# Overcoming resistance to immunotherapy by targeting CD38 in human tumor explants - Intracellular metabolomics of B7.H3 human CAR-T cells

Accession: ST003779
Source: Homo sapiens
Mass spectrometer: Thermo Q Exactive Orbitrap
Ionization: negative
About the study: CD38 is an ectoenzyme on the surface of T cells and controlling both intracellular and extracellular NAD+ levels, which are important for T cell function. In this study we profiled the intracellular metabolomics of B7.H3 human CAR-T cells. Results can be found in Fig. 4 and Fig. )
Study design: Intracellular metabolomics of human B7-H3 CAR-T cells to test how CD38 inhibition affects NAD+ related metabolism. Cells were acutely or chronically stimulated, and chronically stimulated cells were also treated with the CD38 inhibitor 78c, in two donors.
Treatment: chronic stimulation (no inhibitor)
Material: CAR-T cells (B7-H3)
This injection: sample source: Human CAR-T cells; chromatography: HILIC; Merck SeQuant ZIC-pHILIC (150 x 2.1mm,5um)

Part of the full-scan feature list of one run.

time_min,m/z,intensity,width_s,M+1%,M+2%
5.50,110.036,4.8e5,5,-,-
5.50,123.020,4.7e5,5,-,-
5.50,188.057,4.6e5,5,-,-
5.50,232.083,4.2e5,20,-,-
5.50,113.035,4.1e5,5,-,-
5.50,176.046,4.1e5,6,-,-
5.50,213.089,4.1e5,9,-,-
5.50,243.099,4.1e5,6,-,-
5.50,97.040,3.8e5,6,-,-
5.50,120.020,3.8e5,5,-,-
5.50,159.031,3.8e5,13,-,-
5.50,141.067,3.8e5,5,-,-
5.50,177.041,3.7e5,7,-,-
5.50,173.957,3.5e5,6,-,-
5.50,158.036,3.4e5,5,-,-
5.50,212.094,3.3e5,14,-,-
5.50,162.031,3.2e5,5,-,-
5.50,153.030,3.2e5,5,-,-
5.50,199.062,3.1e5,5,-,-
5.50,226.073,3.1e5,15,-,-
5.50,233.924,3.0e5,7,-,-
5.50,164.056,3.0e5,56,-,-
5.50,179.046,2.9e5,5,-,-
5.50,227.068,2.8e5,5,-,-
5.50,197.056,2.8e5,45,-,-
5.50,127.051,2.7e5,6,-,-
5.50,167.057,2.7e5,5,-,-
5.50,165.030,2.6e5,19,-,-
5.50,88.988,2.5e5,21,-,-
5.50,256.027,2.5e5,12,-,-
5.50,82.030,2.4e5,28,-,-
5.50,208.072,2.4e5,14,-,-
5.50,189.041,2.3e5,5,-,-
5.50,248.078,2.3e5,12,-,-
5.50,141.030,2.3e5,13,-,-
5.50,147.049,2.2e5,55,-,-
5.50,224.093,2.2e5,14,-,-
5.50,247.094,2.2e5,13,-,-
5.50,207.051,2.1e5,6,-,-
5.50,152.083,1.8e5,21,-,-
5.50,185.056,1.7e5,15,-,-
5.54,331.031,2.2e5,31,-,-
5.54,301.037,2.0e5,15,-,-
5.58,136.101,6.6e5,16,-,-
5.58,357.046,2.4e5,38,-,-
5.58,231.109,1.7e5,14,-,-
5.60,118.041,1.4e6,5,-,-
5.60,133.052,1.4e6,5,-,-
5.60,175.062,1.3e6,5,-,-
5.60,157.052,1.3e6,5,-,-
5.60,159.067,1.2e6,5,-,-
5.60,154.947,1.1e6,15,-,-
5.60,189.078,9.6e5,5,-,-
5.60,161.047,8.9e5,5,-,-
5.60,150.067,8.7e5,5,-,-
5.60,177.078,8.7e5,6,-,-
5.60,120.056,8.6e5,5,-,-
5.60,130.041,8.5e5,7,-,-
5.60,202.073,8.4e5,5,-,-
5.60,187.062,8.3e5,5,-,-
5.60,147.067,8.3e5,5,-,-
5.60,149.047,7.7e5,8,-,-
5.60,186.078,7.4e5,5,-,-
5.60,179.057,7.3e5,9,-,-
5.60,172.063,7.2e5,5,-,-
5.60,370.869,7.2e5,19,-,-
5.60,121.041,7.2e5,5,-,-
5.60,125.035,7.1e5,5,-,-
5.60,124.051,6.7e5,5,-,-
5.60,119.025,6.7e5,5,-,-
5.60,216.089,6.3e5,6,-,-
5.60,152.046,6.1e5,6,-,-
5.60,214.073,5.9e5,5,-,-
5.60,198.078,5.9e5,6,-,-
5.60,310.902,5.8e5,17,-,-
5.60,225.089,5.2e5,6,-,-
5.60,150.031,5.1e5,6,-,-
5.60,146.036,4.9e5,6,-,-
5.60,123.020,4.7e5,5,-,-
5.60,210.078,4.5e5,9,-,-
5.60,190.073,4.5e5,9,-,-
5.60,105.046,4.5e5,5,-,-
5.60,110.036,4.4e5,5,-,-
5.60,205.073,4.4e5,9,-,-
5.60,160.062,4.3e5,5,-,-
5.60,113.035,4.0e5,5,-,-
5.60,188.057,3.9e5,5,-,-
5.60,133.041,3.9e5,7,-,-
5.60,194.940,3.8e5,5,-,-
5.60,176.046,3.6e5,6,-,-
5.60,114.019,3.4e5,24,-,-
5.60,144.030,3.2e5,92,-,-
5.60,243.099,3.2e5,7,-,-
5.60,228.099,3.2e5,16,-,-
5.60,138.019,2.9e5,124,-,-
5.60,96.009,2.7e5,10,-,-
5.60,254.906,2.3e5,15,-,-
5.60,112.004,1.9e5,3,-,-
5.60,213.051,1.7e5,59,-,-
5.62,293.997,2.2e5,84,-,-
